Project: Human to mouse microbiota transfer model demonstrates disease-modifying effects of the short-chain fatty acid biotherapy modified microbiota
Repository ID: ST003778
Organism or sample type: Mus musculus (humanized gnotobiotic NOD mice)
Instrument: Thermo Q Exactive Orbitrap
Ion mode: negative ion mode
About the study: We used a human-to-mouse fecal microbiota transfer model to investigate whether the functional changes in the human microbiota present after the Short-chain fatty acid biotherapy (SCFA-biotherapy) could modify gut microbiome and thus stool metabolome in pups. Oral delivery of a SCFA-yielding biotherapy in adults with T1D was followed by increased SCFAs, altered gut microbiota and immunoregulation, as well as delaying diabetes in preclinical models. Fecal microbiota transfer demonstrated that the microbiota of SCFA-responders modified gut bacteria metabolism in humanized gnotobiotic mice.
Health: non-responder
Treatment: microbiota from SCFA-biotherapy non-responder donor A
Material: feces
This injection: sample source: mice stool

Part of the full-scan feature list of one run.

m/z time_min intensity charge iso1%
478.292 4.20 1.8e6 - -
698.409 4.20 1.6e6 - -
490.218 4.20 1.6e6 - -
649.344 4.22 2.2e6 - -
403.248 4.22 2.1e6 - -
518.319 4.22 1.9e6 - -
226.614 4.22 1.4e6 - -
91.040 4.22 1.1e6 - -
593.333 4.23 2.2e6 - -
277.174 4.23 1.8e6 - -
255.634 4.23 1.7e6 - -
348.192 4.23 1.6e6 - -
476.239 4.25 1.6e6 - -
469.332 4.25 1.5e6 - -
472.351 4.26 2.0e6 - -
298.175 4.28 2.3e6 - -
423.274 4.28 1.7e6 - -
415.185 4.28 1.2e6 - -
180.085 4.28 1.1e6 - -
475.371 4.28 1.1e6 - -
199.134 4.29 2.0e6 - -
375.217 4.29 1.8e6 - -
594.779 4.29 1.4e6 - -
401.253 4.31 2.6e6 - -
579.266 4.31 2.3e6 - -
456.260 4.31 1.9e6 - -
233.101 4.31 1.7e6 - -
457.401 4.31 1.3e6 - -
242.608 4.31 9.7e5 - -
389.270 4.32 2.1e6 - -
194.078 4.32 1.4e6 - -
183.102 4.32 1.2e6 - -
459.375 4.34 2.5e6 - -
392.288 4.34 1.9e6 - -
383.206 4.34 1.7e6 - -
214.108 4.34 1.5e6 - -
473.291 4.34 1.3e6 - -
289.112 4.35 1.5e6 - -
461.362 4.35 1.2e6 - -
324.217 4.37 1.8e6 - -
357.167 4.37 1.5e6 - -
471.314 4.37 1.3e6 - -
447.345 4.37 1.2e6 - -
187.590 4.38 1.9e6 - -
326.171 4.38 1.4e6 - -
356.288 4.38 9.5e5 - -
675.304 4.40 2.1e6 - -
354.272 4.40 1.2e6 - -
299.222 4.40 1.0e6 - -
360.193 4.40 1.0e6 - -
313.108 4.41 2.5e6 - -
594.279 4.41 2.2e6 - -
463.306 4.41 1.7e6 - -
481.298 4.41 1.6e6 - -
237.113 4.41 1.5e6 - -
316.257 4.41 1.3e6 - -
259.181 4.43 1.4e6 - -
455.352 4.43 1.3e6 - -
551.305 4.43 1.3e6 - -
239.202 4.43 1.2e6 - -
431.315 4.43 1.1e6 - -
199.116 4.43 1.0e6 - -
254.152 4.45 1.7e6 - -
249.096 4.45 1.3e6 - -
532.301 4.45 1.3e6 - -
442.280 4.46 2.4e6 - -
208.628 4.46 1.3e6 - -
360.108 4.46 1.2e6 - -
200.593 4.46 1.1e6 - -
185.118 4.46 7.1e5 - -
272.093 4.48 2.1e6 - -
267.134 4.48 2.0e6 - -
371.243 4.48 1.5e6 - -
353.233 4.48 1.4e6 - -
392.183 4.48 1.4e6 - -
265.217 4.48 1.3e6 - -
299.186 4.48 1.0e6 - -
512.333 4.49 2.5e6 - -
390.202 4.49 2.3e6 - -
378.202 4.49 1.6e6 - -
244.174 4.49 1.3e6 - -
377.290 4.49 1.1e6 - -
490.218 4.51 1.8e6 - -
698.409 4.51 1.3e6 - -
441.194 4.52 1.4e6 - -
514.322 4.52 1.3e6 - -
582.282 4.54 2.0e6 - -
941.508 4.54 2.0e6 - -
299.130 4.54 1.6e6 - -
275.130 4.54 1.5e6 - -
222.118 4.54 1.2e6 - -
220.637 4.54 1.2e6 - -
675.805 4.55 2.2e6 - -
298.132 4.55 1.9e6 - -
394.230 4.55 1.3e6 - -
619.380 4.55 1.2e6 - -
911.498 4.55 1.1e6 - -
261.127 4.57 1.9e6 - -
263.141 4.57 1.4e6 - -
549.289 4.57 1.3e6 - -
363.216 4.57 1.3e6 - -
295.264 4.57 9.9e5 - -
242.090 4.58 1.6e6 - -
475.256 4.58 1.6e6 - -
129.056 4.60 2.1e6 - -
374.172 4.60 1.8e6 - -
573.774 4.60 1.7e6 - -
418.263 4.60 1.5e6 - -
241.145 4.60 1.4e6 - -
513.332 4.60 1.2e6 - -
218.112 4.60 1.1e6 - -
445.199 4.61 2.5e6 - -
115.076 4.61 1.9e6 - -
425.290 4.61 1.6e6 - -
277.233 4.61 1.4e6 - -
242.141 4.61 1.3e6 - -
219.086 4.63 2.4e6 - -
324.634 4.63 2.2e6 - -
368.216 4.63 1.7e6 - -
279.087 4.63 1.2e6 - -
255.134 4.63 1.1e6 - -
297.128 4.63 1.0e6 - -
475.307 4.63 9.9e5 - -
239.056 4.64 2.5e6 - -
480.242 4.64 2.4e6 - -
253.071 4.64 2.0e6 - -
207.620 4.64 1.7e6 - -
340.187 4.64 1.6e6 - -
392.216 4.64 1.5e6 - -
209.082 4.64 1.1e6 - -
256.065 4.66 2.4e6 - -
573.273 4.66 2.3e6 - -
323.162 4.66 1.7e6 - -
389.196 4.66 1.5e6 - -
237.124 4.66 1.5e6 - -
197.118 4.66 1.3e6 - -
301.164 4.66 1.1e6 - -
375.274 4.67 2.4e6 - -
654.298 4.67 2.3e6 - -
309.146 4.67 2.3e6 - -
254.103 4.67 2.0e6 - -
381.191 4.67 1.9e6 - -
450.296 4.67 1.9e6 - -
222.118 4.67 1.7e6 - -
120.012 4.67 1.7e6 - -
416.246 4.67 1.7e6 - -
434.256 4.67 1.6e6 - -
195.102 4.67 1.5e6 - -
496.235 4.67 1.2e6 - -
365.196 4.69 2.5e6 - -
239.617 4.69 2.5e6 - -
417.249 4.69 2.5e6 - -
353.197 4.69 2.4e6 - -
223.615 4.69 2.4e6 - -
233.101 4.69 2.4e6 2 43
361.223 4.69 2.4e6 - -
317.197 4.69 2.4e6 - -
492.294 4.69 2.3e6 - -
233.117 4.69 2.3e6 - -
264.623 4.69 2.3e6 - -
245.645 4.69 2.2e6 - -
183.102 4.69 2.2e6 - -
540.256 4.69 2.1e6 - -
355.212 4.69 2.0e6 - -
185.118 4.69 2.0e6 - -
329.197 4.69 2.0e6 - -
227.083 4.69 1.9e6 - -
552.269 4.69 1.8e6 - -
390.167 4.69 1.7e6 - -
236.622 4.69 1.7e6 - -
203.100 4.69 1.7e6 - -
211.098 4.69 1.7e6 - -
206.078 4.69 1.6e6 - -
164.113 4.69 1.6e6 - -
287.186 4.69 1.6e6 - -
507.592 4.69 1.5e6 - -
321.146 4.69 1.5e6 - -
315.181 4.69 1.5e6 - -
263.141 4.69 1.4e6 - -
444.260 4.69 1.4e6 - -
201.113 4.69 1.3e6 - -
445.244 4.69 1.3e6 - -
313.165 4.69 1.2e6 - -
303.218 4.69 1.2e6 - -
248.622 4.69 1.1e6 - -
361.141 4.69 1.1e6 - -
315.145 4.70 2.6e6 - -
203.129 4.70 2.6e6 - -
448.237 4.70 2.6e6 - -
539.250 4.70 2.6e6 - -
387.238 4.70 2.5e6 - -
293.133 4.70 2.5e6 - -
483.232 4.70 2.3e6 - -
323.659 4.70 2.1e6 - -
244.606 4.70 2.0e6 - -
330.203 4.70 2.0e6 - -
355.175 4.70 2.0e6 - -
369.192 4.70 2.0e6 - -
339.179 4.70 1.9e6 - -
232.642 4.70 1.9e6 - -
